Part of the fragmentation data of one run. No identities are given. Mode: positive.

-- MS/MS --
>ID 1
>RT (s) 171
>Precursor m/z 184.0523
1. 182.0496 (74)
2. 179.0450 (41)
3. 178.0516 (31)
4. 170.0697 (20)
5. 170.0408 (80)
6. 161.0995 (42)
7. 161.0379 (100)
8. 159.9700 (75)
9. 157.0643 (20)
10. 156.1401 (27)
11. 152.0331 (35)
12. 143.0899 (19)
13. 143.0255 (17)
14. 141.9579 (59)
15. 123.0796 (22)
16. 112.9544 (20)
17. 97.9693 (35)
18. 81.0671 (13)

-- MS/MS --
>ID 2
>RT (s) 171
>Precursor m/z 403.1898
1. 403.1956 (25)
2. 394.1093 (19)
3. 371.1012 (100)
4. 336.9954 (19)
5. 335.1259 (37)
6. 334.1208 (14)
7. 300.1418 (14)
8. 286.9827 (15)
9. 286.0164 (14)
10. 274.9991 (13)
11. 267.0710 (26)
12. 266.0616 (14)
13. 257.0628 (22)
14. 237.0889 (13)
15. 229.0986 (14)
16. 212.0761 (14)
17. 195.0184 (13)
18. 131.0443 (14)

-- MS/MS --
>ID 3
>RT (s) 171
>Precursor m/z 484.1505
1. 379.1126 (10)
2. 378.1164 (9)
3. 370.0869 (10)
4. 369.1091 (10)
5. 273.0876 (6)
6. 260.0959 (16)
7. 259.0970 (100)
8. 257.0646 (6)
9. 253.0781 (11)
10. 252.0727 (22)
11. 243.1028 (11)
12. 229.0863 (30)
13. 229.0475 (6)
14. 227.0636 (6)
15. 213.0569 (5)
16. 205.0496 (5)
17. 203.0685 (5)
18. 189.0544 (5)

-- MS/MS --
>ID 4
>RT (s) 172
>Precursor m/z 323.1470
1. 323.1451 (43)
2. 321.1440 (6)
3. 300.0905 (8)
4. 299.0923 (8)
5. 297.1084 (5)
6. 290.0833 (6)
7. 285.1093 (4)
8. 282.0811 (16)
9. 281.0796 (100)
10. 255.0582 (4)
11. 253.0878 (4)
12. 219.1797 (4)
13. 211.0771 (4)
14. 182.0713 (4)
15. 119.0849 (7)

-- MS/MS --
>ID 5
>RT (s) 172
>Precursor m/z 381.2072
1. 371.1041 (100)
2. 362.0985 (18)
3. 354.2168 (15)
4. 346.0294 (10)
5. 314.1509 (25)
6. 313.1433 (40)
7. 303.0611 (27)
8. 266.0670 (24)
9. 258.0803 (12)
10. 257.0611 (23)
11. 250.0572 (13)
12. 248.0600 (21)
13. 243.1066 (16)
14. 232.2629 (11)
15. 229.0875 (21)
16. 224.7437 (14)
17. 187.0375 (15)
18. 168.0545 (11)

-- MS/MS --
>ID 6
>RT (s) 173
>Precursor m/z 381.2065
1. 378.0145 (15)
2. 373.1129 (13)
3. 371.1054 (52)
4. 314.1463 (23)
5. 313.1432 (100)
6. 281.0783 (13)
7. 269.0051 (13)
8. 267.0755 (16)
9. 266.0672 (19)
10. 257.0768 (34)
11. 232.9928 (13)
12. 229.0839 (38)
13. 213.0530 (13)
14. 187.0428 (13)
15. 175.0419 (12)
16. 155.0842 (12)
17. 152.0636 (14)
18. 152.0307 (16)

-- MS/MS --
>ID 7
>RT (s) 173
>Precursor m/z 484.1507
1. 379.1214 (9)
2. 378.1186 (8)
3. 372.1121 (5)
4. 370.1125 (10)
5. 369.1055 (8)
6. 285.0465 (5)
7. 273.0775 (7)
8. 264.0801 (5)
9. 260.1017 (16)
10. 259.0970 (100)
11. 253.0745 (13)
12. 252.0800 (8)
13. 251.0656 (10)
14. 243.1012 (10)
15. 229.0866 (20)
16. 227.0664 (5)
17. 189.0549 (6)
18. 175.0384 (5)

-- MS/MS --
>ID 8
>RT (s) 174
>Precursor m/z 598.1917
1. 484.6555 (21)
2. 405.1204 (23)
3. 387.1158 (26)
4. 379.1179 (57)
5. 378.1118 (25)
6. 371.1073 (79)
7. 369.1122 (92)
8. 365.0987 (23)
9. 345.2424 (100)
10. 338.1120 (20)
11. 282.0838 (30)
12. 275.0730 (24)
13. 267.0381 (25)
14. 243.1738 (46)
15. 230.0987 (24)
16. 229.0862 (37)
17. 213.0514 (25)
18. 125.0590 (20)

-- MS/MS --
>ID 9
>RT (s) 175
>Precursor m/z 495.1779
1. 269.0786 (5)
2. 268.1056 (5)
3. 267.1008 (29)
4. 266.0880 (10)
5. 265.0845 (100)
6. 251.0678 (24)

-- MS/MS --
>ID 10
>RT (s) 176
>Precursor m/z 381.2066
1. 379.1178 (19)
2. 372.1052 (20)
3. 371.3133 (9)
4. 371.1084 (100)
5. 362.0980 (26)
6. 359.1346 (8)
7. 318.0966 (10)
8. 313.1436 (53)
9. 271.0323 (8)
10. 267.0722 (9)
11. 266.0712 (13)
12. 257.0704 (31)
13. 229.0891 (12)
14. 203.0374 (9)
15. 187.0382 (29)
16. 173.0652 (9)
17. 157.0644 (9)
18. 141.0233 (8)

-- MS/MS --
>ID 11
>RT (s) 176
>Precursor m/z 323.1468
1. 323.1446 (24)
2. 321.1377 (10)
3. 299.0891 (24)
4. 297.1054 (12)
5. 290.0775 (8)
6. 282.0800 (27)
7. 281.0793 (100)
8. 271.0945 (9)
9. 265.0931 (9)
10. 242.9694 (9)
11. 241.0491 (19)
12. 239.0784 (13)
13. 229.0852 (15)
14. 229.0509 (10)
15. 227.0741 (11)
16. 213.0539 (11)
17. 211.0774 (11)
18. 183.0812 (10)

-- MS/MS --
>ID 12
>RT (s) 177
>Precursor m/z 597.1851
1. 537.1575 (26)
2. 484.1540 (67)
3. 476.1349 (53)
4. 388.1264 (25)
5. 379.1266 (57)
6. 379.0993 (25)
7. 378.1086 (47)
8. 370.1078 (61)
9. 369.1123 (100)
10. 365.1110 (21)
11. 349.1431 (51)
12. 345.2540 (27)
13. 269.1407 (33)
14. 266.0673 (39)
15. 264.2097 (22)
16. 229.0872 (40)
17. 164.9428 (24)
18. 159.0446 (22)

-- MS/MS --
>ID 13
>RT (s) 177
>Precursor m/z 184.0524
1. 182.0510 (48)
2. 178.0536 (16)
3. 177.0469 (14)
4. 171.0787 (14)
5. 170.0401 (100)
6. 161.0356 (59)
7. 160.0168 (12)
8. 159.9697 (67)
9. 159.0090 (14)
10. 155.1078 (18)
11. 155.0860 (25)
12. 152.0307 (37)
13. 143.0246 (27)
14. 141.9579 (21)
15. 139.1082 (13)
16. 115.0554 (22)
17. 100.9333 (13)
18. 97.9693 (67)

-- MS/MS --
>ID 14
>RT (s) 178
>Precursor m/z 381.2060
1. 381.2095 (7)
2. 372.1128 (8)
3. 371.1046 (100)
4. 362.1040 (9)
5. 314.1469 (19)
6. 313.1427 (50)
7. 303.0529 (9)
8. 301.0441 (7)
9. 271.1066 (7)
10. 269.0829 (7)
11. 257.0627 (10)
12. 243.1014 (9)
13. 229.0843 (24)
14. 215.0285 (11)
15. 211.0802 (15)
16. 201.0579 (6)
17. 161.0327 (8)
18. 141.0377 (6)

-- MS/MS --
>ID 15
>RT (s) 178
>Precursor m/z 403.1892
1. 403.1917 (32)
2. 401.2484 (17)
3. 384.1138 (24)
4. 384.0398 (21)
5. 380.1130 (23)
6. 371.1087 (100)
7. 350.0492 (19)
8. 345.2389 (16)
9. 335.1254 (38)
10. 335.0406 (18)
11. 332.0506 (24)
12. 316.0390 (16)
13. 275.0166 (26)
14. 272.0730 (25)
15. 266.0641 (18)
16. 255.0386 (17)
17. 177.0035 (22)
18. 80.9474 (62)

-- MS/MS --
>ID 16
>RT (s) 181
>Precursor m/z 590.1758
1. 477.1393 (9)
2. 476.1404 (27)
3. 372.1042 (12)
4. 371.1047 (16)
5. 365.1137 (6)
6. 361.2396 (7)
7. 350.1449 (15)
8. 349.1448 (48)
9. 346.2462 (23)
10. 345.2389 (100)
11. 266.0732 (13)
12. 265.0841 (26)
13. 257.0734 (6)
14. 243.1727 (28)
15. 229.0866 (9)
16. 183.1006 (10)
17. 125.0567 (17)
18. 81.0312 (22)

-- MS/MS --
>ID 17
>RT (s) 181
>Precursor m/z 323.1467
1. 323.1445 (58)
2. 321.1519 (9)
3. 301.0940 (8)
4. 300.0213 (5)
5. 299.0897 (20)
6. 285.1237 (8)
7. 282.0847 (17)
8. 281.0780 (100)
9. 271.0964 (19)
10. 255.0650 (9)
11. 244.0727 (7)
12. 239.0699 (11)
13. 187.0778 (5)
14. 144.0620 (6)
15. 139.1199 (5)
16. 134.0186 (5)
17. 123.0819 (5)
18. 122.0353 (6)

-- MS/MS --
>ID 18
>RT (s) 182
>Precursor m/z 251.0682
1. 251.0674 (100)
2. 243.0881 (3)
3. 235.7816 (2)
4. 233.0659 (2)
5. 232.1132 (3)
6. 231.0478 (3)
7. 229.0881 (4)
8. 229.0603 (4)
9. 195.0629 (4)
10. 177.1277 (2)
11. 175.0242 (3)
12. 166.0670 (2)
13. 165.0524 (2)
14. 162.9356 (2)
15. 158.1060 (3)
16. 145.1899 (3)
17. 123.0390 (3)
18. 84.9592 (3)

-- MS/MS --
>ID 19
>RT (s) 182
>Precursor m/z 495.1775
1. 269.0818 (6)
2. 268.1043 (6)
3. 267.0985 (27)
4. 266.0882 (18)
5. 265.0835 (100)
6. 251.0683 (26)

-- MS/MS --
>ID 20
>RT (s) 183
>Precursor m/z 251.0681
1. 251.0683 (100)
2. 249.1058 (1)
3. 249.0525 (1)
4. 229.0858 (3)
5. 228.0561 (3)
6. 195.0665 (2)
7. 193.0815 (2)
8. 161.9327 (2)
9. 153.0591 (2)
10. 147.0252 (2)

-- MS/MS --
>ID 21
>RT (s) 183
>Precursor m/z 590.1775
1. 476.1421 (39)
2. 380.1096 (25)
3. 372.1080 (24)
4. 371.1049 (48)
5. 350.1499 (17)
6. 349.1404 (100)
7. 346.2444 (23)
8. 345.2407 (99)
9. 275.0740 (13)
10. 266.0740 (26)
11. 265.0840 (47)
12. 257.0718 (16)
13. 243.1741 (39)
14. 229.0861 (11)
15. 203.1850 (16)
16. 183.0982 (22)
17. 125.0582 (28)
18. 81.0306 (23)

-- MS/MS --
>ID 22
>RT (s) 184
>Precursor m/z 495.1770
1. 269.0780 (5)
2. 267.0996 (36)
3. 266.0850 (17)
4. 265.0840 (100)
5. 251.0674 (29)

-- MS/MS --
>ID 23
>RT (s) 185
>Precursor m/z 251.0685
1. 251.0694 (100)
2. 228.0791 (5)
3. 228.0436 (4)
4. 227.0750 (3)
5. 224.9796 (2)
6. 220.1122 (3)
7. 206.0110 (3)
8. 202.0240 (2)
9. 199.1508 (3)
10. 195.0662 (3)
11. 193.0805 (4)
12. 173.0891 (3)
13. 168.9553 (2)
14. 129.1058 (4)

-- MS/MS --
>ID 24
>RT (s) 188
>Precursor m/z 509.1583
1. 299.0883 (25)
2. 283.0792 (5)
3. 282.0816 (20)
4. 281.0785 (100)
5. 269.0804 (4)
6. 265.0836 (18)
7. 252.0729 (6)
8. 251.0689 (48)

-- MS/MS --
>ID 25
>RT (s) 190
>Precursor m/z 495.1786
1. 268.1055 (5)
2. 267.0990 (31)
3. 266.0859 (14)
4. 265.0835 (100)
5. 251.0659 (16)
6. 229.0842 (5)

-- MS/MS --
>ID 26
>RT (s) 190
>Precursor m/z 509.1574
1. 299.0898 (25)
2. 282.0840 (12)
3. 281.0787 (100)
4. 269.0805 (12)
5. 267.0963 (5)
6. 265.0841 (21)
7. 252.0715 (5)
8. 251.0691 (36)

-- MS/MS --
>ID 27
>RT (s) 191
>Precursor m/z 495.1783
1. 269.0790 (5)
2. 267.0975 (39)
3. 266.0879 (12)
4. 265.0832 (100)
5. 251.0674 (35)

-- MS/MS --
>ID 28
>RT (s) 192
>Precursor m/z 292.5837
1. 269.0791 (21)
2. 252.0729 (10)
3. 251.0681 (100)

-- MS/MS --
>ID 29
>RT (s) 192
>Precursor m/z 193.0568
1. 193.0588 (89)
2. 182.0544 (34)
3. 182.0357 (25)
4. 170.0432 (82)
5. 165.9811 (18)
6. 161.0354 (100)
7. 160.9004 (28)
8. 152.9588 (21)
9. 152.0301 (43)
10. 143.0263 (60)
11. 136.0435 (20)
12. 135.1201 (22)
13. 135.0416 (26)
14. 133.0633 (19)
15. 132.0243 (23)
16. 115.0294 (24)
17. 102.0693 (19)
18. 91.0528 (18)

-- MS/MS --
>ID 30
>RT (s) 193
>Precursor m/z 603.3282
1. 491.1416 (23)
2. 386.1115 (13)
3. 349.1408 (68)
4. 347.2370 (8)
5. 346.2424 (33)
6. 345.2419 (100)
7. 327.1627 (8)
8. 281.0784 (12)
9. 272.0690 (12)
10. 267.0302 (8)
11. 257.0622 (10)
12. 248.0588 (8)
13. 244.1777 (12)
14. 243.1719 (48)
15. 230.0923 (6)
16. 125.0562 (10)
17. 81.0695 (7)
18. 81.0317 (28)

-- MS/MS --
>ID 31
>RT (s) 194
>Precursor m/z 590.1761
1. 476.1346 (22)
2. 380.1103 (23)
3. 372.1060 (9)
4. 371.1040 (34)
5. 362.0963 (15)
6. 361.2411 (12)
7. 350.1403 (15)
8. 349.1428 (55)
9. 346.2498 (18)
10. 345.2417 (100)
11. 266.0749 (17)
12. 265.0817 (17)
13. 248.0546 (9)
14. 244.1694 (11)
15. 243.1730 (41)
16. 183.0982 (10)
17. 125.0580 (12)
18. 81.0301 (29)

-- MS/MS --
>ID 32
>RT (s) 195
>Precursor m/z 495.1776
1. 285.1123 (6)
2. 267.0995 (21)
3. 266.0862 (10)
4. 265.0832 (100)
5. 251.0665 (26)

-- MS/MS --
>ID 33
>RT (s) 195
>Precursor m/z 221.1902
1. 221.1914 (100)
2. 204.1826 (27)
3. 203.1816 (25)
4. 203.1503 (10)
5. 190.0551 (10)
6. 187.1477 (11)
7. 177.0444 (15)
8. 163.1451 (21)
9. 161.1259 (11)
10. 159.0308 (11)
11. 148.1167 (15)
12. 123.1189 (15)
13. 122.0999 (12)
14. 119.0838 (30)
15. 109.1024 (32)
16. 109.0243 (10)
17. 95.0868 (13)
18. 90.9771 (11)

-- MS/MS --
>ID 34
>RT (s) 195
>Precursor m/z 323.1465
1. 323.1472 (48)
2. 321.1390 (5)
3. 299.0898 (14)
4. 290.0786 (20)
5. 285.1165 (11)
6. 285.0518 (5)
7. 282.0834 (13)
8. 281.0791 (100)
9. 271.0865 (5)
10. 255.0611 (5)
11. 239.0710 (11)
12. 229.0803 (5)
13. 213.0538 (14)
14. 183.0824 (7)
15. 182.0682 (6)
16. 155.0865 (11)
17. 154.0801 (5)
18. 109.0991 (5)

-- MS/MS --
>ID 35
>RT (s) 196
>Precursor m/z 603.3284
1. 491.1465 (7)
2. 395.1141 (7)
3. 386.1056 (10)
4. 377.1099 (9)
5. 350.1425 (6)
6. 349.1426 (41)
7. 347.2463 (6)
8. 346.2424 (26)
9. 345.2408 (100)
10. 328.1647 (5)
11. 285.0445 (5)
12. 281.0811 (11)
13. 261.1839 (5)
14. 244.1812 (7)
15. 243.1705 (33)
16. 183.0989 (7)
17. 125.0585 (21)
18. 81.0315 (15)

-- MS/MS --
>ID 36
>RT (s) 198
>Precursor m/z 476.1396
1. 380.1131 (4)
2. 371.1035 (10)
3. 269.0792 (22)
4. 252.0713 (13)
5. 251.0690 (100)
6. 245.1185 (7)
7. 230.0906 (8)
8. 229.0871 (24)

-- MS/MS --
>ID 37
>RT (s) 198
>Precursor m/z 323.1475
1. 323.1485 (52)
2. 299.0845 (24)
3. 297.0587 (6)
4. 293.0875 (6)
5. 290.0827 (12)
6. 285.1179 (10)
7. 285.0420 (6)
8. 282.0831 (14)
9. 281.0784 (100)
10. 280.1392 (9)
11. 278.0092 (6)
12. 274.0715 (6)
13. 271.0980 (9)
14. 253.0830 (8)
15. 229.0840 (10)
16. 227.0759 (8)
17. 213.0502 (7)
18. 193.0983 (7)

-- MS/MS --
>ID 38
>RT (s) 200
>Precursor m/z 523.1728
1. 521.1361 (9)
2. 405.1251 (9)
3. 387.1137 (6)
4. 371.1024 (7)
5. 311.0640 (6)
6. 299.0919 (12)
7. 294.0784 (6)
8. 282.0717 (6)
9. 281.0772 (40)
10. 267.1008 (26)
11. 266.0841 (17)
12. 265.0835 (100)
13. 259.1003 (11)
14. 229.0843 (8)
15. 203.1803 (11)
16. 175.0397 (7)
17. 163.1495 (8)
18. 95.0843 (6)

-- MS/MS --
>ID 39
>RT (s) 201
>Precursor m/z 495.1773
1. 268.1014 (7)
2. 267.0994 (40)
3. 266.0891 (16)
4. 265.0838 (100)
5. 252.0703 (5)
6. 251.0685 (31)

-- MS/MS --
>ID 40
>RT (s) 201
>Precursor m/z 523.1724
1. 521.1270 (5)
2. 371.1082 (4)
3. 311.0675 (6)
4. 299.0861 (4)
5. 281.0825 (20)
6. 269.9919 (5)
7. 267.1037 (9)
8. 266.0885 (14)
9. 265.0838 (100)
10. 229.0868 (5)
11. 163.1459 (6)

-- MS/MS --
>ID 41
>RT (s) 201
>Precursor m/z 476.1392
1. 371.0974 (9)
2. 269.0781 (20)
3. 266.0682 (4)
4. 252.0721 (6)
5. 251.0680 (100)
6. 245.1166 (8)
7. 230.0897 (6)
8. 229.0856 (24)

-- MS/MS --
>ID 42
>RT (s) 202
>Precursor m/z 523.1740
1. 521.1365 (4)
2. 411.1371 (5)
3. 299.0882 (6)
4. 285.1085 (4)
5. 281.0791 (48)
6. 267.1015 (20)
7. 266.0857 (13)
8. 265.0837 (100)
9. 259.0963 (5)

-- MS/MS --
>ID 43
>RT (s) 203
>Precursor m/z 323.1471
1. 323.1482 (31)
2. 299.0905 (20)
3. 297.1107 (8)
4. 285.1151 (8)
5. 283.0877 (4)
6. 282.0847 (16)
7. 281.0796 (100)
8. 271.0949 (5)
9. 255.0645 (7)
10. 241.0552 (7)
11. 239.0716 (14)
12. 229.0813 (7)
13. 227.0707 (6)
14. 204.0907 (4)
15. 195.0140 (4)

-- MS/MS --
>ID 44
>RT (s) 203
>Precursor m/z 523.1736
1. 521.1392 (8)
2. 411.1363 (4)
3. 387.1150 (6)
4. 371.1018 (9)
5. 299.0938 (8)
6. 282.0785 (7)
7. 281.0793 (47)
8. 267.1003 (27)
9. 266.0887 (34)
10. 265.0843 (100)
11. 229.0877 (9)
12. 107.0844 (4)

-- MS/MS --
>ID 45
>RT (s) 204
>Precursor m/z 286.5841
1. 285.0397 (14)
2. 281.0216 (10)
3. 275.0773 (68)
4. 273.0607 (11)
5. 266.0704 (100)
6. 265.0508 (16)
7. 257.0640 (48)
8. 243.9989 (12)
9. 231.0642 (10)
10. 230.0872 (16)
11. 229.0878 (90)
12. 211.0740 (11)
13. 210.0675 (10)
14. 175.0389 (13)
15. 159.0454 (14)
16. 155.0841 (10)
17. 145.0990 (10)
18. 90.9752 (10)

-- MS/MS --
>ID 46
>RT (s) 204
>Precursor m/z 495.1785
1. 269.0791 (6)
2. 268.1001 (7)
3. 267.1013 (29)
4. 266.0874 (17)
5. 265.0850 (100)
6. 251.0672 (20)

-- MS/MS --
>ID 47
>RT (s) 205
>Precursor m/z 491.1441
1. 386.1105 (10)
2. 285.1096 (5)
3. 281.0745 (5)
4. 272.0687 (4)
5. 267.0956 (16)
6. 266.0856 (7)
7. 265.0836 (100)
8. 260.1006 (9)
9. 259.0961 (10)
10. 251.0696 (19)
11. 245.1174 (5)
12. 230.0892 (6)
13. 229.0937 (4)

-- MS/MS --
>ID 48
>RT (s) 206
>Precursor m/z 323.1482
1. 323.1467 (31)
2. 299.0898 (22)
3. 290.0807 (7)
4. 282.0803 (20)
5. 281.0775 (100)
6. 255.0618 (4)
7. 183.0818 (6)

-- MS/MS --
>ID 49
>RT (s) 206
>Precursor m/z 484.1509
1. 379.1203 (11)
2. 378.1196 (8)
3. 370.0875 (8)
4. 369.1058 (16)
5. 273.0829 (9)
6. 271.0871 (8)
7. 260.1047 (19)
8. 259.0970 (100)
9. 253.1473 (10)
10. 253.0724 (11)
11. 252.0719 (18)
12. 251.0701 (17)
13. 229.0850 (32)
14. 229.0581 (7)
15. 217.0495 (7)
16. 213.0513 (15)
17. 205.0457 (6)
18. 159.0441 (6)

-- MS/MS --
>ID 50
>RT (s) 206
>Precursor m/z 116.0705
1. 116.0700 (100)
2. 116.0488 (8)
3. 115.9620 (11)
4. 115.0376 (11)

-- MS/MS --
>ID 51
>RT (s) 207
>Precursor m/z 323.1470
1. 323.1488 (63)
2. 321.1425 (15)
3. 300.0898 (8)
4. 299.0872 (20)
5. 297.1060 (6)
6. 290.0784 (7)
7. 282.0808 (18)
8. 281.0782 (100)
9. 271.0977 (7)
10. 255.0646 (9)
11. 253.0830 (8)
12. 241.0510 (4)
13. 229.0895 (5)
14. 218.9680 (5)

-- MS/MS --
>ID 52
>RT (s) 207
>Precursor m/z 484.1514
1. 379.0916 (11)
2. 378.1143 (8)
3. 371.1105 (8)
4. 369.1079 (13)
5. 282.0779 (8)
6. 271.0820 (5)
7. 266.0650 (5)
8. 260.0977 (18)
9. 259.0977 (100)
10. 255.0667 (6)
11. 253.0753 (12)
12. 252.0737 (14)
13. 251.0653 (12)
14. 243.1012 (11)
15. 229.0500 (15)
16. 213.0565 (7)
17. 205.0495 (8)
18. 189.0521 (8)

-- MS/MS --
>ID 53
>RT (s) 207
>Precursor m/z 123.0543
1. 123.0566 (100)
2. 118.0251 (10)
3. 113.9591 (21)
4. 79.0553 (6)

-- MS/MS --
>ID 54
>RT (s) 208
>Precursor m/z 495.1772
1. 269.0772 (4)
2. 268.1013 (4)
3. 267.0983 (32)
4. 266.0885 (17)
5. 265.0839 (100)
6. 251.0687 (27)

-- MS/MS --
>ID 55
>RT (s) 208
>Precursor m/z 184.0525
1. 178.0555 (20)
2. 177.9582 (16)
3. 174.9157 (20)
4. 170.0411 (100)
5. 161.0350 (76)
6. 161.0040 (16)
7. 160.0162 (21)
8. 159.9666 (57)
9. 152.0288 (30)
10. 149.0201 (18)
11. 141.9574 (75)
12. 140.0491 (19)
13. 137.0953 (16)
14. 126.0893 (31)
15. 115.0296 (33)
16. 113.9641 (32)
17. 97.9677 (32)
18. 95.0885 (28)

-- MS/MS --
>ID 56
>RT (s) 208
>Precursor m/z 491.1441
1. 386.0977 (5)
2. 272.0732 (7)
3. 269.0774 (5)
4. 267.0983 (8)
5. 266.0899 (13)
6. 265.0841 (100)
7. 260.1012 (13)
8. 259.0957 (8)
9. 251.0667 (25)
10. 245.1203 (6)

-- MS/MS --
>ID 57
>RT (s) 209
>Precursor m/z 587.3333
1. 476.1381 (22)
2. 380.1052 (11)
3. 371.1026 (26)
4. 349.1375 (24)
5. 346.2407 (19)
6. 345.2416 (100)
7. 327.1622 (9)
8. 303.0544 (7)
9. 275.0750 (5)
10. 267.0975 (7)
11. 266.0728 (10)
12. 265.0844 (29)
13. 257.0618 (9)
14. 243.1704 (20)
15. 229.0875 (6)
16. 125.0566 (21)
17. 81.0697 (5)
18. 81.0322 (24)

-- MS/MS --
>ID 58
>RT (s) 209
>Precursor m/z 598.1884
1. 484.1313 (28)
2. 378.1242 (34)
3. 371.1079 (31)
4. 369.1034 (57)
5. 345.2365 (100)
6. 338.1054 (22)
7. 303.0497 (25)
8. 295.0916 (23)
9. 285.0413 (35)
10. 282.0883 (25)
11. 259.0920 (30)
12. 257.0679 (32)
13. 243.1676 (28)
14. 239.0715 (25)
15. 229.0829 (38)
16. 213.0573 (22)
17. 175.0385 (33)
18. 125.0575 (37)

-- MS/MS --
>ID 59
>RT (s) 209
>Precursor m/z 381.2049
1. 372.1102 (10)
2. 371.3245 (8)
3. 371.1038 (100)
4. 362.1009 (17)
5. 313.1423 (63)
6. 288.0860 (7)
7. 275.0769 (11)
8. 266.0654 (17)
9. 259.0570 (7)
10. 258.0867 (9)
11. 257.0639 (15)
12. 249.0546 (8)
13. 229.0912 (16)
14. 217.0425 (9)
15. 185.0560 (13)
16. 175.0324 (11)
17. 170.0404 (7)
18. 128.0612 (8)

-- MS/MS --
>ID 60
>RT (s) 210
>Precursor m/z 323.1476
1. 323.1428 (48)
2. 299.0887 (24)
3. 290.0905 (11)
4. 282.0848 (18)
5. 281.0780 (100)
6. 271.0966 (7)
7. 269.0904 (5)
8. 255.0628 (9)
9. 253.0841 (11)
10. 239.0682 (12)
11. 229.0840 (7)
12. 207.0239 (5)
13. 199.0348 (5)
14. 198.0672 (6)
15. 193.0456 (5)
16. 169.0499 (5)
17. 151.0537 (5)
18. 131.0889 (6)

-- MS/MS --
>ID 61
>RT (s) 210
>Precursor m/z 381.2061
1. 371.1040 (100)
2. 362.1013 (24)
3. 339.0092 (8)
4. 325.9636 (8)
5. 314.1466 (19)
6. 313.1428 (81)
7. 303.0582 (13)
8. 285.0427 (13)
9. 275.0771 (14)
10. 271.0963 (20)
11. 267.0305 (12)
12. 257.0844 (26)
13. 251.0709 (8)
14. 248.0576 (20)
15. 229.0860 (13)
16. 215.0328 (13)
17. 161.0387 (9)
18. 145.0613 (11)

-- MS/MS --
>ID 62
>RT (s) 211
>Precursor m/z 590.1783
1. 476.1346 (13)
2. 380.1130 (16)
3. 371.1044 (44)
4. 362.0967 (12)
5. 350.1456 (17)
6. 349.1406 (87)
7. 346.2445 (41)
8. 345.2398 (100)
9. 303.0499 (12)
10. 275.0746 (17)
11. 265.0818 (38)
12. 257.0641 (19)
13. 244.1748 (17)
14. 243.1731 (26)
15. 229.0876 (17)
16. 203.1789 (14)
17. 125.0563 (18)
18. 81.0301 (30)

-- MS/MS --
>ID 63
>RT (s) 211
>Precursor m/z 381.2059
1. 371.1047 (100)
2. 362.0984 (12)
3. 314.1559 (13)
4. 313.1456 (62)
5. 303.0639 (6)
6. 275.0744 (11)
7. 266.0677 (16)
8. 257.0759 (12)
9. 251.0641 (9)
10. 237.0912 (7)
11. 236.0551 (6)
12. 229.0897 (19)
13. 223.0588 (7)
14. 216.1096 (6)
15. 215.0345 (9)
16. 201.0884 (6)
17. 175.9621 (6)
18. 131.0491 (6)

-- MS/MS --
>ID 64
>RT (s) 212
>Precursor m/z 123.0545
1. 123.0533 (100)
2. 95.0501 (19)
3. 88.0216 (16)
4. 82.0666 (13)
5. 80.0466 (35)
6. 79.0174 (16)

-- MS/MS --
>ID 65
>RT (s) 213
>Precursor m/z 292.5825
1. 269.0769 (21)
2. 252.0714 (10)
3. 251.0682 (100)

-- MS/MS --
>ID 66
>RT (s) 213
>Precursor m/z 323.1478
1. 323.1480 (36)
2. 321.2497 (5)
3. 321.1482 (12)
4. 299.0898 (34)
5. 290.0841 (6)
6. 285.1155 (8)
7. 283.0840 (5)
8. 282.0818 (23)
9. 281.0780 (100)
10. 239.0692 (11)
11. 229.0838 (5)
12. 182.0721 (5)

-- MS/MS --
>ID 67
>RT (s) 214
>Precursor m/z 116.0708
1. 116.0711 (100)
2. 78.0675 (9)

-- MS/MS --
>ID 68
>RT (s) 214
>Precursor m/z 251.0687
1. 251.0707 (100)
2. 248.0162 (3)
3. 235.0957 (3)
4. 228.0987 (3)
5. 211.0768 (2)
6. 209.9891 (4)
7. 209.0859 (3)
8. 208.9853 (4)
9. 188.0407 (2)
10. 184.9902 (4)
11. 177.0435 (3)
12. 167.0032 (3)
13. 151.0777 (6)
14. 137.0626 (3)
15. 123.0790 (5)
16. 109.1002 (3)

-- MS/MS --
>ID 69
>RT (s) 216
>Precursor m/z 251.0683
1. 251.0684 (100)
2. 248.7649 (1)
3. 238.9652 (2)
4. 235.1662 (3)
5. 232.0222 (2)
6. 215.0522 (3)
7. 210.9022 (1)
8. 207.0289 (3)
9. 201.0938 (2)
10. 195.0672 (1)
11. 195.0427 (3)
12. 183.1358 (2)
13. 161.0988 (2)
14. 137.0631 (2)
15. 123.0404 (3)
16. 121.9381 (3)
17. 95.0848 (2)

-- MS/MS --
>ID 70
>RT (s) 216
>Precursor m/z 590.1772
1. 476.1413 (33)
2. 380.1071 (14)
3. 371.1023 (48)
4. 350.1446 (12)
5. 349.1412 (74)
6. 346.2430 (20)
7. 345.2420 (100)
8. 303.0514 (18)
9. 266.0689 (30)
10. 265.0804 (16)
11. 257.0630 (18)
12. 243.1732 (70)
13. 229.0863 (11)
14. 221.0333 (10)
15. 163.1495 (10)
16. 135.1195 (11)
17. 125.0574 (42)
18. 81.0292 (17)

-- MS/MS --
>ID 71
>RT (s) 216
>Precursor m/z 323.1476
1. 323.1467 (39)
2. 321.1303 (6)
3. 299.0916 (9)
4. 297.1170 (9)
5. 290.0798 (20)
6. 285.1103 (5)
7. 282.0873 (17)
8. 281.0806 (100)
9. 275.1249 (6)
10. 269.0824 (6)
11. 243.0968 (5)
12. 241.0502 (7)
13. 213.0544 (9)
14. 186.0623 (5)
15. 179.9114 (6)
16. 177.0575 (5)
17. 130.9790 (6)
18. 105.0686 (5)

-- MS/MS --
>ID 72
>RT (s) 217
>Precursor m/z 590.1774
1. 477.1422 (10)
2. 476.1388 (19)
3. 380.1089 (10)
4. 372.1005 (8)
5. 371.1043 (23)
6. 362.0981 (10)
7. 350.1428 (15)
8. 349.1408 (51)
9. 346.2446 (28)
10. 345.2433 (100)
11. 285.0390 (9)
12. 266.0727 (11)
13. 265.0831 (35)
14. 257.0657 (19)
15. 243.1733 (47)
16. 229.0874 (8)
17. 125.0573 (18)
18. 81.0309 (16)

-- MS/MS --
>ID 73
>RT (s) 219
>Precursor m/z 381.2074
1. 378.1096 (14)
2. 372.1011 (16)
3. 371.7816 (12)
4. 371.6948 (13)
5. 371.1071 (53)
6. 315.1597 (12)
7. 314.1560 (20)
8. 313.1446 (100)
9. 285.0424 (22)
10. 275.0731 (18)
11. 267.0734 (11)
12. 266.0717 (68)
13. 265.0724 (17)
14. 257.0685 (23)
15. 229.0886 (20)
16. 215.0368 (16)
17. 209.1001 (12)
18. 173.0618 (13)

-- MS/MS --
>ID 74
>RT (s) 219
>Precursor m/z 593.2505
1. 477.1395 (8)
2. 476.1447 (11)
3. 371.1025 (48)
4. 362.0988 (11)
5. 350.1429 (12)
6. 349.1410 (100)
7. 346.2433 (9)
8. 345.2313 (12)
9. 304.0613 (7)
10. 303.0532 (9)
11. 275.0733 (7)
12. 273.0762 (6)
13. 267.0311 (6)
14. 266.0692 (28)
15. 265.0810 (12)
16. 257.0630 (26)
17. 248.0554 (11)
18. 229.0868 (10)

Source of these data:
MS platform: maXis 4G
Study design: Leaf tissue of sweet orange trees from orchards was profiled by untargeted metabolomics. Trees include huanglongbing (greening) affected trees and survivor trees with modest decline.
Run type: blank
Method: maXis 4G LC-MS
Dataset: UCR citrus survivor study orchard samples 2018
